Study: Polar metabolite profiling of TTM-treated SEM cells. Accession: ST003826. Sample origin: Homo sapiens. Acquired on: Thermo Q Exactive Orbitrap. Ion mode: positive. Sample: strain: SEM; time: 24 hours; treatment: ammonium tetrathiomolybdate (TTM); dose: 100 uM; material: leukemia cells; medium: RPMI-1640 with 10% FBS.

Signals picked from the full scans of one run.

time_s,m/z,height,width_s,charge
196,265.082,1.8e5,51,-
196,175.123,1.7e5,10,-
196,203.103,1.6e5,10,-
196,320.295,1.6e5,11,-
197,599.059,5.9e5,24,-
197,224.104,4.7e5,32,-
197,459.995,4.4e5,26,-
197,198.088,3.8e5,24,-
197,445.022,3.2e5,16,-
197,86.060,2.7e5,31,-
197,900.861,2.6e5,14,-
197,138.079,2.4e5,44,-
197,180.077,2.2e5,28,-
197,309.109,2.0e5,33,-
197,223.108,1.9e5,50,-
197,89.108,1.9e5,100,-
197,194.045,1.7e5,13,-
197,152.035,1.6e5,25,-
199,532.017,6.6e5,22,1
199,488.009,3.9e5,16,-
199,211.108,3.9e5,53,-
199,288.070,3.2e5,23,-
199,207.018,2.8e5,48,-
199,142.621,2.7e5,8,-
199,297.109,2.7e5,60,-
199,313.177,2.5e5,20,-
199,724.529,2.5e5,28,-
199,896.852,2.5e5,17,-
199,548.012,2.2e5,6,-
199,109.101,2.2e5,28,-
199,116.144,2.1e5,99,-
199,366.047,2.1e5,17,-
199,385.149,2.0e5,14,-
199,258.117,1.9e5,9,-
199,252.099,1.9e5,24,-
199,112.040,1.6e5,28,-
199,251.165,1.6e5,9,-
199,316.103,1.3e5,13,-
200,441.272,2.8e5,116,-
200,175.054,2.5e5,10,-
200,376.260,2.4e5,37,-
200,772.586,2.1e5,28,-
200,157.086,2.1e5,11,-
200,223.119,1.6e5,11,-
201,113.065,7.7e5,5,-
201,150.055,4.9e5,24,-
201,217.119,4.1e5,16,-
201,113.078,4.1e5,10,-
201,270.316,3.6e5,40,-
201,268.130,2.9e5,42,-
201,570.459,2.4e5,16,-
201,185.073,2.2e5,24,-
201,766.539,2.2e5,13,-
201,155.086,1.8e5,7,-
201,121.040,1.5e5,10,-
201,259.093,1.2e5,8,-
202,894.854,3.9e5,21,-
202,462.363,3.7e5,154,-
202,790.561,2.9e5,32,-
202,159.158,2.5e5,107,-
202,815.638,2.4e5,30,-
202,156.150,2.3e5,96,-
202,100.112,2.2e5,53,-
202,254.114,2.1e5,65,-
203,346.071,4.3e5,30,-
203,260.113,2.0e5,31,-
203,90.092,1.9e5,8,-
204,226.071,4.4e5,25,-
204,255.098,4.0e5,36,-
204,234.134,3.5e5,26,-
204,135.056,3.1e5,29,-
204,305.142,2.7e5,11,-
204,809.589,2.5e5,26,-
204,253.119,2.3e5,11,-
204,400.245,2.3e5,37,-
204,233.158,2.2e5,15,-
204,150.066,2.2e5,6,-
204,311.124,1.8e5,28,-
204,81.017,1.5e5,9,-
205,523.957,8.6e5,23,-
205,733.559,5.2e5,25,-
205,240.087,3.8e5,61,-
205,768.554,3.7e5,26,-
205,774.602,2.7e5,30,-
205,118.123,2.6e5,16,-
205,352.061,2.4e5,18,-
205,109.040,2.3e5,14,-
205,327.137,2.1e5,7,-
205,274.275,2.0e5,16,-
205,272.113,1.7e5,18,-
205,424.365,1.6e5,7,-
207,784.586,5.0e5,29,-
207,85.076,3.8e5,14,-
207,118.065,2.4e5,17,-
207,770.569,2.4e5,29,-
207,775.641,2.4e5,33,-
207,421.319,1.9e5,9,-
208,113.068,9.1e5,8,-
208,332.150,1.9e5,16,-
208,282.098,1.5e5,31,-
